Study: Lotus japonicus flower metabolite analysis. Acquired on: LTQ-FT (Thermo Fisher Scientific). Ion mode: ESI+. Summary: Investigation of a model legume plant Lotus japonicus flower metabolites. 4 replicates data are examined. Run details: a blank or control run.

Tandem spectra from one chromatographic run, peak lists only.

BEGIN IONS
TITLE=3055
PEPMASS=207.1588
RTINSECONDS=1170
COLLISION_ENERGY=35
151.0754 999
145.1360 336
133.0756 527
89.0461 273
END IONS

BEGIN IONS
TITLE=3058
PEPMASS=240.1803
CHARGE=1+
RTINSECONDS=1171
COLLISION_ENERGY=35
196.1088 94
195.0948 999
END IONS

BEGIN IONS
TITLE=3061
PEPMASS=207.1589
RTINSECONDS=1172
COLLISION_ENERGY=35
151.0659 999
133.0833 535
89.1146 281
END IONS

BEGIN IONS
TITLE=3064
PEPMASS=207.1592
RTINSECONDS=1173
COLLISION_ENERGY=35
151.0846 999
145.1857 301
133.0632 503
END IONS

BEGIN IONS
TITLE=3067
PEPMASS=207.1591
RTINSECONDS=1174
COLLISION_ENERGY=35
151.1640 999
145.1413 314
133.1791 515
END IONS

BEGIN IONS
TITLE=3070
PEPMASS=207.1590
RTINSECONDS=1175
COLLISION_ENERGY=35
151.0999 999
145.0892 313
133.0857 524
END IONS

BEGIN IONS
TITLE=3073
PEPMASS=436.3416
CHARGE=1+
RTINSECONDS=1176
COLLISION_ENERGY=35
392.0110 190
390.9767 999
END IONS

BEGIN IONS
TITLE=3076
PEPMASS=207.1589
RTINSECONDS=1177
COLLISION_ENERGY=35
152.1916 41
151.0730 999
145.1580 329
133.1569 539
END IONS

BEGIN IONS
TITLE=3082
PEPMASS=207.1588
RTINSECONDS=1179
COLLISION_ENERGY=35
151.0857 999
145.1247 301
133.1531 536
END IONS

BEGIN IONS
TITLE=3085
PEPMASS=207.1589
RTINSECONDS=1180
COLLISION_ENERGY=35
151.0690 999
145.1114 366
89.0815 335
END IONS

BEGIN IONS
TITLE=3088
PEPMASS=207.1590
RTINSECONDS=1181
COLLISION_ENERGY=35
151.1144 999
145.0849 323
133.0821 486
END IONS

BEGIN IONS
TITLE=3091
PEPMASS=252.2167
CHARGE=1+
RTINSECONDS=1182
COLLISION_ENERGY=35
208.1337 80
207.0778 999
END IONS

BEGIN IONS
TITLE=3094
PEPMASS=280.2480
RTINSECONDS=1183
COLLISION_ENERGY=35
263.1223 47
249.0127 98
239.8993 73
237.9549 52
235.0434 156
234.1230 73
233.1078 112
205.9026 103
204.8794 999
201.0540 52
166.9881 101
148.9949 370
END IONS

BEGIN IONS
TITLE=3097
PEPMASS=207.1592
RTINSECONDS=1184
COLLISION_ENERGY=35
151.0929 999
145.1684 336
133.0724 525
89.0721 269
END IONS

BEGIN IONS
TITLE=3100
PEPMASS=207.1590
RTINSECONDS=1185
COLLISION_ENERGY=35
151.1243 999
145.1435 337
133.1488 545
END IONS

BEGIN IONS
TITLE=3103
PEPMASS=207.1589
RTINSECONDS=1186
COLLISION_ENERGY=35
151.0640 999
145.0697 313
133.0761 543
89.0683 298
END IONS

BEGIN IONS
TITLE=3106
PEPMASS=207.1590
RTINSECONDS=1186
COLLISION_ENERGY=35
151.0871 999
145.0831 321
133.0897 536
89.0929 313
END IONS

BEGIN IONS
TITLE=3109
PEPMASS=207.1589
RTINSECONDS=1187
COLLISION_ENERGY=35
152.0830 40
151.1255 999
145.0831 345
133.1727 508
89.0918 277
END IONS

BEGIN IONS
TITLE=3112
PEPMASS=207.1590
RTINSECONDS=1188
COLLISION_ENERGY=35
151.0646 999
145.1375 326
133.0786 484
END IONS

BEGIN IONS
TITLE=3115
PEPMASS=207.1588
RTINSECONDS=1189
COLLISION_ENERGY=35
151.0879 999
145.0752 311
133.1622 579
89.0567 273
END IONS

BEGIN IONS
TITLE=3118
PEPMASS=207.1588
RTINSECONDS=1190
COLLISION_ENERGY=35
151.0989 999
145.1273 341
133.1367 539
END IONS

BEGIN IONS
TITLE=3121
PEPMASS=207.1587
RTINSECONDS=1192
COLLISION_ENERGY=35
151.0825 999
145.0842 323
133.0901 523
END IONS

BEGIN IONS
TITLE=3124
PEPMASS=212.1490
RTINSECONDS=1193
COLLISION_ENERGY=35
195.0552 999
END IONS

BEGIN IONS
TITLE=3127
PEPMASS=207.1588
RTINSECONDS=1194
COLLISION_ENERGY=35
151.0280 999
145.1153 328
89.0767 311
END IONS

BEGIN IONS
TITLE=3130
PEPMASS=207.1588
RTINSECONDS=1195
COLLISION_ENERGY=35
151.0468 999
145.1327 299
133.0960 497
END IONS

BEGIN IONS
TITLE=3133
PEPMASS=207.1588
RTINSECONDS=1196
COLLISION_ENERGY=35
151.0565 999
133.1322 567
END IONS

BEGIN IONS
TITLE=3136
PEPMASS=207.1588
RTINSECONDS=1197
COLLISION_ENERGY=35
151.0966 999
145.0829 298
133.1028 546
89.0995 280
END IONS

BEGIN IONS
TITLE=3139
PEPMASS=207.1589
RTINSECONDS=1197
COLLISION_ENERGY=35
151.0934 999
145.0485 299
133.0693 529
89.1269 307
END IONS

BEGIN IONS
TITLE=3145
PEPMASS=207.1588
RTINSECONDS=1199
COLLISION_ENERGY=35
151.0528 999
145.1211 333
133.1163 559
END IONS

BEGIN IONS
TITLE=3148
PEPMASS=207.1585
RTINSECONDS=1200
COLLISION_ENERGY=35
151.0917 999
145.0913 313
133.0700 541
END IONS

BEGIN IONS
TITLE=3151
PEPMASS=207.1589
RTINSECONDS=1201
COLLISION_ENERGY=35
151.1006 999
145.0656 280
133.0622 520
END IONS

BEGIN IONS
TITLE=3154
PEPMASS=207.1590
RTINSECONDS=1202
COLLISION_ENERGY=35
151.1147 999
145.1014 302
133.0882 479
89.0910 266
END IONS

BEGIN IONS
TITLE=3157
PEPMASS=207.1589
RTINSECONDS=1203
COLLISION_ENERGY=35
151.0727 999
145.0862 319
133.0825 516
89.1046 302
END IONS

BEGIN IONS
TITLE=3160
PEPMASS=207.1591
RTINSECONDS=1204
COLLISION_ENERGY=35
151.0430 999
145.1154 344
133.1653 571
89.1094 288
END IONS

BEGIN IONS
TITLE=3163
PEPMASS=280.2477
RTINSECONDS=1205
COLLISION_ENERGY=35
263.0017 53
262.0335 50
249.1012 81
235.0122 149
234.1169 69
233.0227 86
205.9212 55
204.8460 999
167.1170 79
149.1413 353
END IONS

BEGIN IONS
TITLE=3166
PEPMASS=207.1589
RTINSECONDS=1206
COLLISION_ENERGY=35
151.0550 999
145.0869 302
133.0813 490
89.0872 291
END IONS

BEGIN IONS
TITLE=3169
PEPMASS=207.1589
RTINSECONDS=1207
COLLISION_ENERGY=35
151.0500 999
145.1920 279
133.0885 536
END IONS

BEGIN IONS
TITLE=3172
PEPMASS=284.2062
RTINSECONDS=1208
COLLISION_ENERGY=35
240.1177 43
239.0847 999
END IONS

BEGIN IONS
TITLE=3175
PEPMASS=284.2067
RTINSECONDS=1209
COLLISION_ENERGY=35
240.0801 41
239.1081 999
END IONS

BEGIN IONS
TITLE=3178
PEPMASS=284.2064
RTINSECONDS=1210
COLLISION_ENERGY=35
240.1425 57
239.1221 999
END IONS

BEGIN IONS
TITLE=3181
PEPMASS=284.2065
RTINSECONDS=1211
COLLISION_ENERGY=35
240.1749 79
239.0938 999
END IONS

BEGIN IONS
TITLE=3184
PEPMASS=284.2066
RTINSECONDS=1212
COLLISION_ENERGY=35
240.2791 78
239.1492 999
END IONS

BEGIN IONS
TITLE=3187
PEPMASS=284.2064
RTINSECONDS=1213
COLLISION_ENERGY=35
240.2282 79
239.1243 999
END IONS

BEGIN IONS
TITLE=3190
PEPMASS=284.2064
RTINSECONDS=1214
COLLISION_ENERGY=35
240.1694 73
239.1016 999
END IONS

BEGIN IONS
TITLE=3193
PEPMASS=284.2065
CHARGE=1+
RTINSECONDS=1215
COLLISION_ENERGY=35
240.2766 76
239.1490 999
END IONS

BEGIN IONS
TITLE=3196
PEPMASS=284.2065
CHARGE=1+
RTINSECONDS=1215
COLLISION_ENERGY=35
240.1849 70
239.0731 999
END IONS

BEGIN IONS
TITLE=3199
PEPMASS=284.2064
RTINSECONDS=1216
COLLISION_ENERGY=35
240.2021 85
239.1463 999
END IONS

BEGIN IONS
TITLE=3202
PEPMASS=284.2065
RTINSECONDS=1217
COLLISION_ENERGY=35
240.1197 67
239.1338 999
END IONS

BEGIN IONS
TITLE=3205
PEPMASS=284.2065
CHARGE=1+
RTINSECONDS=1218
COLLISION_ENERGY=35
240.2554 66
239.1465 999
END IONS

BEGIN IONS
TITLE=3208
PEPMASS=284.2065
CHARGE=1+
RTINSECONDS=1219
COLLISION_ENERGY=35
240.1707 82
239.0886 999
END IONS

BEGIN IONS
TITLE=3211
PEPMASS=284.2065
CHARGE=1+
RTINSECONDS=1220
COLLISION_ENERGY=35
240.1342 72
239.1240 999
END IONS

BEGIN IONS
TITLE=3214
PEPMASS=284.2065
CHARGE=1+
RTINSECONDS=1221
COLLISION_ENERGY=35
240.2136 87
239.1171 999
END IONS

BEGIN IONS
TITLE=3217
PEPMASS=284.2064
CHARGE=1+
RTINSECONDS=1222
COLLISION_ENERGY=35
240.1622 81
239.1169 999
END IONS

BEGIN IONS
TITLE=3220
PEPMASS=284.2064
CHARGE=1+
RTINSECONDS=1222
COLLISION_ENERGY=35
240.1997 79
239.1169 999
END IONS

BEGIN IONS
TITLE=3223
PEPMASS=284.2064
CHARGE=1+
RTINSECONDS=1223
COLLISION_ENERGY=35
240.1200 86
239.1228 999
END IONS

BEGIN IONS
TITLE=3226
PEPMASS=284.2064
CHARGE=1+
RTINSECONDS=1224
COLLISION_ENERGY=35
240.1847 74
239.1399 999
END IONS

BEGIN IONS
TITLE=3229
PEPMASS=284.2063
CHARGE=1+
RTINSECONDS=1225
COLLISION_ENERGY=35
240.1393 71
239.1104 999
END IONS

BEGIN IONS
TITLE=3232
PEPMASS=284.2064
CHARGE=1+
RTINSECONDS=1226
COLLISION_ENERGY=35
240.1665 86
239.1115 999
END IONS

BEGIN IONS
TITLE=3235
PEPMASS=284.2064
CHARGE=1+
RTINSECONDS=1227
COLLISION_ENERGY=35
240.1751 85
239.1600 999
END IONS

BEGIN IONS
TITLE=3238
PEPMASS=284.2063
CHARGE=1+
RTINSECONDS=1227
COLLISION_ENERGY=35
240.0693 73
239.1245 999
END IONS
